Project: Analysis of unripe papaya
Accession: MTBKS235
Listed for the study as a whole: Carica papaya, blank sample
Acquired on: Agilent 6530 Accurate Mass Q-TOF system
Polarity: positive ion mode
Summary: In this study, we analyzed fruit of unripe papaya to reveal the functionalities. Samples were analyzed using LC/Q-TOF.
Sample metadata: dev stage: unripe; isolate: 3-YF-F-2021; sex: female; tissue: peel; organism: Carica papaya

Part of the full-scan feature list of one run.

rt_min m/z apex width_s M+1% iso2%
0.54 98.011 1.5e3 10 - -
0.54 100.937 1.3e3 2 - -
0.56 186.960 1.3e3 9 - -
0.56 114.982 1.9e3 11 - -
0.56 172.969 1.2e3 6 - -
0.58 154.970 1.9e3 5 - -
0.58 959.964 1.2e3 16 - -
0.59 100.931 1.4e3 7 - -
0.60 112.956 1.6e3 5 - -
0.61 98.965 1.9e3 3 - -
0.62 139.966 1.5e3 2 - -
0.63 143.960 1.3e3 14 - -
0.63 172.968 1.2e3 7 - -
0.65 126.964 1.5e3 7 - -
0.66 143.959 1.2e3 9 - -
0.68 100.937 1.4e3 6 - -
0.69 154.968 2.0e3 14 - -
0.70 89.939 1.4e3 1 - -
0.70 98.967 1.4e3 4 - -
0.72 172.972 1.2e3 2 - -
0.73 99.967 1.5e3 19 - -
0.74 159.969 1.3e3 11 - -
0.74 137.963 1.3e3 1 - -
0.77 100.936 1.3e3 1 - -
0.77 126.966 1.6e3 25 - -
0.80 130.968 2.4e3 24 - -
0.80 172.974 1.4e3 3 - -
0.80 89.940 1.2e3 28 - -
0.82 139.968 1.6e3 3 - -
0.82 137.965 1.5e3 12 - -
0.83 143.961 1.2e3 9 - -
0.84 154.968 2.2e3 3 - -
0.84 172.970 1.3e3 7 - -
0.85 98.971 1.3e3 2 - -
0.85 156.967 1.2e3 2 - -
0.86 199.999 2.2e3 36 - -
0.86 184.984 1.2e3 13 - -
0.87 175.017 1.5e3 12 - -
0.88 98.013 1.7e3 7 - -
0.88 100.932 1.5e3 6 - -
0.88 137.964 1.6e3 7 - -
0.89 100.939 1.4e3 3 - -
0.90 186.964 1.2e3 4 - -
0.90 959.958 1.4e3 4 - -
0.91 112.958 2.0e3 19 - -
0.91 99.967 1.6e3 14 - -
0.91 154.968 2.2e3 4 - -
0.92 100.932 1.7e3 1 - -
0.92 114.982 1.9e3 18 - -
0.93 98.968 1.5e3 4 - -
0.94 142.960 2.2e3 6 - -
0.94 142.963 1.9e3 23 - -
0.94 186.959 1.8e3 2 - -
0.95 100.936 1.5e3 4 - -
0.95 131.930 1.8e3 18 - -
0.96 175.018 1.2e3 4 - -
0.97 98.964 1.8e3 2 - -
0.97 172.972 1.4e3 5 - -
0.99 59.050 1.2e3 3 - -
1.01 114.980 1.7e3 8 - -
1.01 139.968 1.9e3 10 - -
1.02 100.932 1.2e3 5 - -
1.03 98.011 1.3e3 5 - -
1.04 154.967 1.7e3 11 - -
1.05 959.965 1.2e3 7 - -
1.07 959.960 1.2e3 2 - -
1.08 200.001 1.4e3 2 - -
1.09 114.982 1.3e3 2 - -
1.10 142.966 1.5e3 4 - -
1.11 139.965 1.6e3 10 - -
1.13 100.933 1.5e3 3 - -
1.14 98.011 1.9e3 9 - -
1.14 156.967 1.5e3 2 - -
1.16 186.957 1.5e3 8 - -
1.17 131.932 1.5e3 2 - -
1.19 156.969 1.2e3 2 - -
1.22 186.959 1.8e3 5 - -
1.23 139.970 1.3e3 2 - -
1.25 959.964 1.2e3 11 - -
1.28 112.958 2.6e3 20 - -
1.29 139.966 1.4e3 4 - -
1.29 98.011 1.4e3 5 - -
1.29 126.965 1.3e3 9 - -
1.29 156.971 1.2e3 6 - -
1.30 131.930 1.6e3 10 - -
1.32 142.965 1.7e3 4 - -
1.32 98.971 1.3e3 2 - -
1.35 142.962 2.2e3 4 - -
1.35 154.967 1.6e3 16 - -
1.37 959.964 1.5e3 21 - -
1.37 100.932 1.3e3 2 - -
1.38 156.969 1.4e3 4 - -
1.38 131.932 1.3e3 4 - -
1.38 126.965 1.2e3 7 - -
1.40 157.966 2.9e3 44 - -
1.42 186.962 1.7e3 6 - -
1.43 112.957 2.6e3 15 - -
1.43 186.958 1.7e3 1 - -
1.45 200.000 1.8e3 8 - -
1.45 172.972 1.7e3 23 - -
1.45 100.937 1.5e3 4 - -
1.45 154.998 1.2e3 3 - -
1.46 142.962 2.0e3 7 - -
1.46 121.139 1.5e3 14 - -
1.47 89.940 1.4e3 23 - -
1.48 172.976 1.4e3 3 - -
1.48 159.968 1.9e3 33 - -
1.48 131.930 1.7e3 14 - -
1.48 156.970 1.5e3 7 - -
1.51 102.013 2.5e3 9 - -
1.51 137.964 1.2e3 23 - -
1.52 119.028 1.6e3 13 - -
1.52 176.024 1.2e3 4 - -
1.52 159.970 1.4e3 1 - -
1.53 129.971 1.2e3 20 - -
1.55 175.018 2.6e3 11 - -
1.56 157.966 2.4e3 3 - -
1.56 147.023 1.2e3 10 - -
1.56 99.926 1.9e3 18 - -
1.56 130.007 1.8e3 10 - -
1.56 159.968 1.4e3 1 - -
1.56 99.970 1.6e3 6 - -
1.57 98.011 1.4e3 12 - -
1.58 112.960 2.1e3 13 - -
1.58 124.963 1.9e3 16 - -
1.60 214.914 1.5e3 4 - -
1.60 187.077 1.3e3 4 - -
1.60 68.984 2.8e3 5 - -
1.60 159.970 1.2e3 2 - -
1.61 152.036 1.8e3 6 - -
1.61 153.032 1.7e3 6 - -
1.61 99.054 1.6e3 7 - -
1.61 198.941 1.4e3 2 - -
1.61 77.995 1.3e3 3 - -
1.61 230.891 1.2e3 3 - -
1.61 185.065 2.7e3 6 - -
1.61 182.902 1.9e3 5 - -
1.61 223.988 1.8e3 5 - -
1.61 255.939 1.7e3 5 - -
1.61 156.970 1.6e3 3 - -
1.61 184.027 1.6e3 4 - -
1.61 144.000 1.4e3 5 - -
1.61 413.212 1.2e3 7 - -
1.62 66.020 2.8e3 6 - -
1.62 169.051 2.1e3 5 - -
1.62 154.965 1.4e3 1 - -
1.62 184.985 1.3e3 3 - -
1.62 78.023 2.2e3 6 - -
1.62 99.928 1.7e3 2 - -
1.63 170.062 2.6e3 4 - -
1.63 143.960 1.6e3 5 - -
1.63 172.973 1.3e3 9 - -
1.63 186.960 1.3e3 2 - -
1.63 252.162 1.2e3 4 - -
1.63 162.051 2.8e3 9 - -
1.63 114.982 2.1e3 12 - -
1.63 139.966 1.8e3 17 - -
1.63 70.034 1.4e3 3 - -
1.63 62.983 1.3e3 8 - -
1.64 184.983 1.4e3 2 - -
1.64 142.053 1.3e3 8 - -
1.65 149.953 2.0e3 7 - -
1.66 99.968 1.7e3 6 - -
1.66 132.132 1.5e3 3 - -
1.66 139.966 1.9e3 6 - -
1.66 89.940 1.2e3 5 - -
1.67 99.927 2.0e3 6 - -
1.68 200.000 2.3e3 13 - -
1.68 159.967 1.5e3 2 - -
1.69 111.990 2.1e3 1 - -
1.69 132.129 1.4e3 2 - -
1.70 142.961 2.7e3 13 - -
1.70 186.965 1.6e3 2 - -
1.70 184.985 1.2e3 5 - -
1.70 114.983 2.0e3 7 - -
1.70 131.930 1.8e3 5 - -
1.70 186.957 1.6e3 2 - -
1.70 157.966 3.0e3 7 - -
1.70 122.052 2.4e3 4 - -
1.70 70.958 1.6e3 5 - -
1.70 121.139 1.4e3 4 - -
1.71 143.960 1.5e3 6 - -
1.72 154.966 1.6e3 6 - -
1.72 309.165 3.1e3 4 - -
1.72 98.970 1.5e3 8 - -
1.72 159.970 1.5e3 4 - -
1.72 126.964 1.3e3 2 - -
1.72 318.130 1.3e3 4 - -
1.73 156.971 1.4e3 5 - -
1.73 125.976 1.2e3 3 - -
1.73 293.182 3.1e3 8 - -
1.73 143.034 1.3e3 2 - -
1.73 122.054 2.1e3 2 - -
1.73 111.984 1.7e3 2 - -
1.74 307.197 2.4e3 7 - -
1.74 110.071 2.1e3 5 - -
1.74 186.959 1.4e3 1 - -
1.75 188.175 2.3e3 9 - -
1.75 106.004 1.7e3 4 - -
1.75 215.103 1.9e3 4 - -
